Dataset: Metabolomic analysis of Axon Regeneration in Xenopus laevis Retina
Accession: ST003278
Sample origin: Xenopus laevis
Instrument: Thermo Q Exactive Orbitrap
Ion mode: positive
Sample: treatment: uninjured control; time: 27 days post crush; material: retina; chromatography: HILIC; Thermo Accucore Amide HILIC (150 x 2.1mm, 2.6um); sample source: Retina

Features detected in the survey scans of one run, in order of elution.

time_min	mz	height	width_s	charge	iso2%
0.97	708.4872	8.9e5	6	1	-
0.97	685.3906	8.8e5	6	-	-
0.97	563.3542	8.8e5	6	-	-
0.97	540.3728	8.6e5	6	-	-
0.97	489.3384	8.6e5	6	-	-
0.97	371.0913	8.5e5	6	-	-
0.97	571.2992	8.5e5	6	-	-
0.97	561.3956	8.3e5	6	-	-
0.97	564.3574	8.3e5	6	-	-
0.97	615.3254	8.2e5	3	-	-
0.97	742.4484	8.2e5	6	-	-
0.97	659.5815	8.1e5	6	1	-
0.97	543.4283	8.1e5	6	-	-
0.97	408.3672	8.0e5	6	-	-
0.97	429.3714	7.8e5	6	1	-
0.97	368.4241	7.7e5	6	-	-
0.97	328.2320	7.4e5	6	-	-
0.97	91.0545	7.2e5	6	-	-
0.97	271.2737	7.2e5	6	-	-
0.97	625.3905	7.0e5	6	-	-
0.97	258.2785	6.8e5	6	-	-
0.97	434.2656	6.7e5	5	-	-
0.97	540.4455	6.7e5	6	-	-
0.97	580.3304	6.6e5	6	-	-
0.97	352.1815	6.5e5	6	-	-
0.97	339.1516	6.5e5	6	-	-
0.97	461.3472	6.5e5	7	-	-
0.97	659.3512	6.4e5	5	-	-
0.97	158.1536	6.3e5	5	-	-
0.97	452.3205	6.1e5	6	-	-
0.97	669.4164	6.0e5	3	-	-
0.97	457.2757	6.0e5	6	-	-
0.97	283.1256	5.8e5	6	-	-
0.97	270.3147	5.8e5	6	-	-
0.97	633.2963	5.8e5	10	-	-
0.97	628.4981	5.8e5	7	-	-
0.97	305.1673	5.7e5	6	-	-
0.97	510.4352	5.3e5	6	-	-
0.97	529.2703	5.2e5	4	-	-
0.97	387.0860	5.2e5	6	-	-
0.97	752.5134	4.9e5	6	-	-
0.97	71.0820	4.8e5	6	-	-
0.97	619.4375	4.8e5	6	-	-
0.97	621.3959	4.5e5	7	-	-
0.97	312.3616	4.2e5	6	-	-
0.97	130.1589	4.1e5	6	-	-
0.97	946.7744	3.6e5	6	1	-
0.97	297.1049	3.6e5	4	-	-
0.97	525.2865	3.3e5	8	-	-
0.97	524.4143	3.2e5	7	-	-
0.97	584.4351	3.0e5	8	-	-
0.97	115.1230	2.9e5	14	-	-
0.99	125.1073	2.3e6	6	-	-
0.99	273.1665	2.3e6	5	-	-
0.99	432.2369	2.2e6	6	1	-
0.99	164.0397	2.1e6	3	-	-
0.99	337.1454	2.0e6	6	1	-
0.99	399.3070	1.9e6	6	-	-
0.99	139.1227	1.8e6	6	-	-
0.99	453.1661	1.6e6	6	-	-
0.99	371.2757	1.6e6	6	1	-
0.99	118.0863	1.6e6	6	-	-
0.99	308.0269	1.5e6	10	-	-
0.99	141.1383	1.5e6	6	-	-
0.99	153.1383	1.4e6	6	-	-
0.99	708.5094	1.3e6	6	1	5
0.99	195.1223	1.3e6	6	-	-
0.99	268.2111	1.3e6	6	-	-
0.99	277.1042	1.3e6	7	-	-
0.99	270.2784	1.2e6	6	-	-
0.99	437.1923	1.2e6	6	-	-
0.99	449.2861	1.1e6	5	-	-
0.99	212.1487	1.1e6	6	-	-
0.99	206.0784	1.1e6	6	-	-
0.99	357.2601	1.1e6	6	-	-
0.99	301.0744	1.1e6	4	-	-
0.99	102.1280	1.0e6	6	-	-
0.99	245.1101	1.0e6	6	-	-
0.99	206.0760	9.7e5	6	-	-
0.99	221.0738	9.5e5	6	-	-
0.99	186.1848	8.6e5	12	-	-
0.99	251.1847	8.5e5	6	-	-
0.99	376.2581	8.0e5	6	1	-
0.99	209.0738	7.9e5	6	-	-
0.99	285.2893	7.6e5	6	-	-
0.99	277.0822	7.5e5	6	-	-
0.99	249.1049	7.2e5	5	-	-
0.99	603.3210	7.1e5	6	-	-
0.99	481.2607	7.0e5	5	-	-
0.99	473.2634	6.7e5	6	-	-
0.99	445.2915	6.5e5	7	-	-
0.99	196.2056	6.3e5	6	-	-
0.99	215.1248	6.3e5	6	-	-
0.99	155.1442	6.2e5	8	-	-
0.99	272.2940	6.2e5	6	-	-
0.99	444.3074	6.1e5	6	-	-
0.99	615.4855	5.4e5	6	-	-
0.99	367.1035	5.4e5	6	-	-
0.99	269.1100	5.2e5	6	-	-
0.99	165.0476	5.2e5	5	-	-
